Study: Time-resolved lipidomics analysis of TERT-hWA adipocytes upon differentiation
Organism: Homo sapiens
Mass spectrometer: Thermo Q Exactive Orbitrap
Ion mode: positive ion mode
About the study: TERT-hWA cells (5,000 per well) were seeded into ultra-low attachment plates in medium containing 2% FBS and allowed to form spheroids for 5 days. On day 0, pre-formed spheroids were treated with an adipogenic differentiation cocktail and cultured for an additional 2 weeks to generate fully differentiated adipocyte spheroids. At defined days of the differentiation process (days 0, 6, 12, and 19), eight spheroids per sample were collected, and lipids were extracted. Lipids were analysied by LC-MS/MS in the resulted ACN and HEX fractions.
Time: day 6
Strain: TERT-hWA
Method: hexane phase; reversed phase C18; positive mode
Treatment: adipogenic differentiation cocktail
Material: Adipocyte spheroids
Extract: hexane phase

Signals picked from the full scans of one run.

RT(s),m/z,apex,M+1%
1025,666.6884,3.8e4,-
1028,735.6295,1.6e5,70
1028,1012.6947,1.4e5,67
1028,865.7693,5.9e4,-
1028,266.1964,4.7e4,-
1028,557.4462,4.6e4,-
1028,352.2335,4.6e4,-
1028,615.4880,4.5e4,-
1028,567.8926,4.4e4,-
1028,479.3937,4.3e4,-
1028,820.7783,4.2e4,-
1028,400.2972,4.2e4,-
1030,924.6508,1.3e5,62
1030,929.6062,1.1e5,-
1030,332.3314,4.9e4,-
1030,258.1703,4.4e4,-
1030,400.2334,4.2e4,-
1033,887.6532,1.4e5,63
1033,891.7850,6.2e4,-
1035,759.5902,8.0e4,-
1038,288.2253,3.7e4,-
1041,1003.6590,1.7e5,70
1041,987.6842,9.6e4,-
1041,757.6340,6.1e4,-
1041,326.3420,3.7e4,-
1043,267.1207,5.3e4,-
1043,283.1753,4.1e4,-
1043,362.7592,4.0e4,-
1046,982.7294,2.6e5,77
1046,285.1312,4.5e4,-
1049,908.7496,1.1e5,-
1049,391.1075,5.0e4,-
1049,295.2119,4.5e4,-
1049,672.7784,4.4e4,-
1049,368.8720,4.1e4,-
1049,252.2173,3.9e4,-
1051,995.3321,8.8e4,-
1051,712.6460,7.6e4,-
1051,429.3194,5.3e4,-
1051,439.8723,4.7e4,-
1051,283.1514,4.5e4,-
1051,304.3002,4.4e4,-
1051,421.8888,3.8e4,-
1054,994.3312,7.9e4,-
1054,335.1749,6.0e4,-
1054,1072.7402,5.9e4,-
1054,394.3014,5.4e4,-
1054,305.2453,4.4e4,-
1057,350.9874,8.8e4,-
1057,288.1807,4.1e4,-
1059,871.6800,2.5e5,64
1059,887.6517,1.1e5,71
1059,825.6381,1.1e5,53
1059,269.1363,6.6e4,-
1059,571.4361,5.2e4,-
1059,399.1784,4.1e4,-
1059,272.9414,4.0e4,-
1062,918.7558,9.0e4,-
1062,271.0331,5.2e4,-
1064,255.0590,2.6e5,-
1064,778.6932,2.2e5,51
1064,863.6538,1.9e5,58
1064,783.6482,1.8e5,58
1064,923.7112,8.5e4,70
1064,799.6222,5.6e4,-
1064,385.2353,4.7e4,-
1067,441.2982,2.0e5,30
1067,469.3297,8.7e4,-
1067,299.1469,7.1e4,-
1067,850.6968,5.7e4,-
1067,274.2015,5.2e4,-
1067,429.2614,5.1e4,-
1067,429.8440,4.1e4,-
1070,752.6773,1.2e5,53
1070,757.6333,1.0e5,-
1070,835.6793,8.6e4,54
1072,985.7480,9.0e4,-
1072,987.6839,6.1e4,-
1072,455.3139,5.1e4,-
1072,359.8592,4.9e4,-
1072,316.2121,4.3e4,-
1072,476.9050,4.1e4,-
1075,302.1447,2.2e5,-
1075,336.1290,1.2e5,-
1075,922.7884,1.2e5,-
1075,348.9905,8.5e4,-
1075,349.0604,6.5e4,-
1075,362.7589,5.3e4,-
1075,338.2322,4.9e4,-
1075,631.8097,4.1e4,-
1075,269.0745,4.1e4,-
1078,351.3304,5.9e4,-
1078,293.1733,5.5e4,-
1078,820.7782,4.3e4,-
1080,267.1578,6.3e4,-
1080,777.8135,5.2e4,-
1080,274.1647,4.9e4,-
1080,288.2253,4.1e4,-
1080,787.8412,4.0e4,-
1083,830.7234,1.0e5,70
1083,264.9286,8.0e4,-
1083,375.2144,5.4e4,-
1083,886.7682,5.0e4,-
1083,266.1963,4.8e4,-
1083,400.9032,4.0e4,-
1086,818.7872,1.9e5,-
1086,760.8229,1.7e5,-
1086,818.8270,9.3e4,-
1086,959.6517,7.5e4,-
1086,1027.6442,6.3e4,-
1086,497.4251,5.9e4,-
1086,276.1192,5.4e4,-
1086,385.7752,4.8e4,-
1086,283.1752,4.6e4,-
1088,860.7717,2.2e5,66
1088,547.4719,2.1e5,35
1088,881.6346,1.2e5,81
1088,823.5975,1.2e5,-
1088,823.6139,1.1e5,-
1088,957.7740,5.6e4,-
1094,987.6824,8.3e4,73
1094,286.2380,6.4e4,-
1094,288.1806,5.1e4,-
1094,478.1787,5.1e4,-
1094,326.2689,4.8e4,-
1094,300.2168,4.6e4,-
1094,381.3408,4.3e4,-
1096,862.7850,2.0e5,56
1096,856.7384,1.2e5,68
1096,835.7567,9.1e4,-
1096,928.8323,7.7e4,-
1096,400.2976,5.9e4,-
1096,479.3934,5.6e4,-
1096,514.8765,5.4e4,-
1096,448.3508,4.9e4,-
1096,615.4876,4.9e4,-
1096,265.1423,4.6e4,-
1099,521.4570,7.7e4,-
1099,1187.9403,7.0e4,96
1099,310.9131,6.0e4,-
1099,859.7539,5.9e4,-
1099,283.2263,5.5e4,-
1099,268.1755,5.5e4,-
1099,563.3698,5.4e4,-
1099,736.5439,5.3e4,-
1099,322.2226,5.3e4,-
1099,271.1889,4.0e4,-
1102,852.7032,1.1e5,-
1105,541.4509,4.9e4,-
1105,295.2119,4.8e4,-
1107,740.6771,1.9e5,49
1107,745.6328,9.6e4,-
1107,882.7549,8.7e4,-
1107,267.1206,5.6e4,-
1107,918.8121,5.5e4,-
1107,868.6757,5.4e4,-
1107,285.2983,4.7e4,-
1107,329.2302,4.5e4,-
1110,359.2407,1.5e5,-
1110,402.8249,6.6e4,-
1110,887.7114,6.5e4,-
1110,604.7903,5.1e4,-
1110,317.3052,4.7e4,-
1113,588.5528,6.0e4,-
1113,420.9685,5.9e4,-
1113,429.2615,4.6e4,-
1115,311.2561,5.6e4,-
1115,536.8031,5.5e4,-
1115,308.2068,5.2e4,-
1115,359.8590,5.1e4,-
1115,351.5781,5.1e4,-
1115,538.8004,5.0e4,-
1118,495.8344,5.8e4,-
1118,832.2416,4.6e4,-
1118,272.9412,4.4e4,-
1118,434.7806,4.3e4,-
1121,908.7700,6.9e4,-
1121,300.8956,5.1e4,-
1121,311.1468,4.8e4,-
1121,293.2099,4.3e4,-
1121,265.1427,4.3e4,-
1124,987.6847,1.3e5,73
1124,1003.6591,1.1e5,62
1124,567.3221,9.1e4,-
1124,719.8549,6.7e4,-
1124,560.5217,5.7e4,-
1124,283.1517,5.0e4,-
1124,606.7878,4.8e4,-
1126,827.6540,2.3e5,52
1126,946.7854,1.2e5,71
1126,977.7622,5.0e4,-
1126,394.3012,4.9e4,-
1126,701.4092,4.7e4,-
1129,972.8019,7.1e4,-
1129,554.4630,6.8e4,-
1129,990.7558,6.6e4,-
1129,400.8278,6.4e4,-
1129,271.1154,5.8e4,-
1129,271.0331,5.7e4,-
1129,272.2587,5.2e4,-
